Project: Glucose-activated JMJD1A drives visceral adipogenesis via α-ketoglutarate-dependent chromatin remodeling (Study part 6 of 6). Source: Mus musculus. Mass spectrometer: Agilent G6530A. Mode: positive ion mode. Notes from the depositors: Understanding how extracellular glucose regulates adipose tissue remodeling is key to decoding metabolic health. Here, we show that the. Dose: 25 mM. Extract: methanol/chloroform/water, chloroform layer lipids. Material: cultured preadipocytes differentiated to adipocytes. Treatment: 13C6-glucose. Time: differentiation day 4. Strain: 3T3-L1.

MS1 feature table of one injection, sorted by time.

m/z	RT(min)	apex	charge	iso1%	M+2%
430.361	7.63	3.7e2	-	-	-
208.169	7.64	4.7e2	-	-	-
155.108	7.64	3.2e2	-	-	-
339.340	7.65	4.8e2	-	-	-
385.343	7.65	4.2e2	-	-	-
854.063	7.65	3.2e2	-	-	-
290.284	7.67	8.7e2	-	-	-
273.258	7.67	3.9e2	-	-	-
401.291	7.67	3.5e2	-	-	-
283.267	7.67	3.5e2	-	-	-
168.123	7.67	3.3e2	-	-	-
406.218	7.67	3.1e2	-	-	-
123.051	7.67	2.9e2	-	-	-
252.186	7.68	7.0e2	1	27	-
416.331	7.68	6.8e2	-	-	-
145.092	7.68	4.2e2	-	-	-
125.097	7.68	2.8e2	-	-	-
111.092	7.69	5.1e2	-	-	-
142.122	7.69	4.2e2	-	-	-
130.087	7.69	3.8e2	-	-	-
133.084	7.69	3.8e2	-	-	-
188.130	7.69	3.0e2	-	-	-
358.363	7.69	2.8e2	-	-	-
414.304	7.70	6.2e2	-	-	-
225.135	7.70	4.1e2	-	-	-
311.307	7.70	3.9e2	-	-	-
467.454	7.70	3.6e2	-	-	-
107.070	7.70	3.0e2	-	-	-
280.164	7.70	2.9e2	-	-	-
393.206	7.71	5.6e2	-	-	-
300.287	7.73	6.0e2	-	-	-
172.115	7.73	6.0e2	-	-	-
207.163	7.73	2.9e2	-	-	-
328.319	7.74	6.9e2	-	-	-
185.118	7.74	3.2e2	-	-	-
283.262	7.75	8.8e2	-	-	-
552.400	7.75	8.7e2	1	38	-
296.242	7.75	5.4e2	-	-	-
127.081	7.75	4.6e2	-	-	-
105.034	7.75	3.4e2	-	-	-
252.190	7.76	7.1e2	-	-	-
298.310	7.76	3.9e2	-	-	-
365.360	7.76	3.6e2	-	-	-
207.157	7.76	3.2e2	-	-	-
134.078	7.76	3.1e2	-	-	-
301.292	7.76	2.9e2	-	-	-
136.062	7.77	8.2e2	-	-	-
463.376	7.77	5.3e2	-	-	-
387.276	7.77	4.4e2	-	-	-
339.288	7.77	3.8e2	-	-	-
127.109	7.77	3.4e2	-	-	-
133.089	7.77	2.9e2	-	-	-
334.329	7.78	9.7e2	-	-	-
360.326	7.78	5.2e2	-	-	-
362.337	7.78	3.8e2	-	-	-
225.129	7.78	3.5e2	-	-	-
575.501	7.78	3.3e2	1	38	-
505.395	7.78	3.1e2	-	-	-
464.379	7.78	2.9e2	-	-	-
320.316	7.79	4.6e2	-	-	-
353.306	7.79	3.7e2	-	-	-
361.330	7.79	3.6e2	-	-	-
244.191	7.81	9.3e2	-	-	-
226.181	7.81	9.2e2	-	-	-
315.286	7.81	5.2e2	-	-	-
219.175	7.81	3.1e2	-	-	-
401.341	7.83	9.2e2	-	-	-
122.097	7.83	3.6e2	-	-	-
472.434	7.83	2.8e2	-	-	-
430.369	7.83	2.7e2	-	-	-
408.295	7.83	2.7e2	-	-	-
127.083	7.84	3.6e2	-	-	-
369.297	7.84	3.3e2	-	-	-
312.328	7.85	4.7e2	-	-	-
172.146	7.86	7.8e2	-	-	-
183.088	7.86	4.6e2	-	-	-
405.356	7.86	3.2e2	-	-	-
114.108	7.87	5.4e2	-	-	-
343.154	7.88	2.8e2	-	-	-
239.147	7.88	2.7e2	-	-	-
225.134	7.89	4.5e2	-	-	-
302.307	7.89	3.6e2	-	-	-
630.193	7.89	3.5e2	-	-	-
272.257	7.89	2.8e2	-	-	-
357.301	7.89	2.8e2	-	-	-
360.345	7.90	5.9e2	-	-	-
628.191	7.90	5.7e2	-	-	-
101.066	7.90	3.5e2	-	-	-
125.068	7.90	2.9e2	-	-	-
252.190	7.91	6.3e2	-	-	-
280.164	7.91	3.2e2	-	-	-
425.361	7.91	3.0e2	-	-	-
427.379	7.92	2.8e2	-	-	-
400.287	7.94	1.1e3	-	-	-
255.269	7.94	4.9e2	-	-	-
441.357	7.94	3.7e2	-	-	-
407.360	7.95	3.4e2	-	-	-
185.115	7.95	3.2e2	-	-	-
188.130	7.95	3.1e2	-	-	-
213.186	7.95	3.0e2	-	-	-
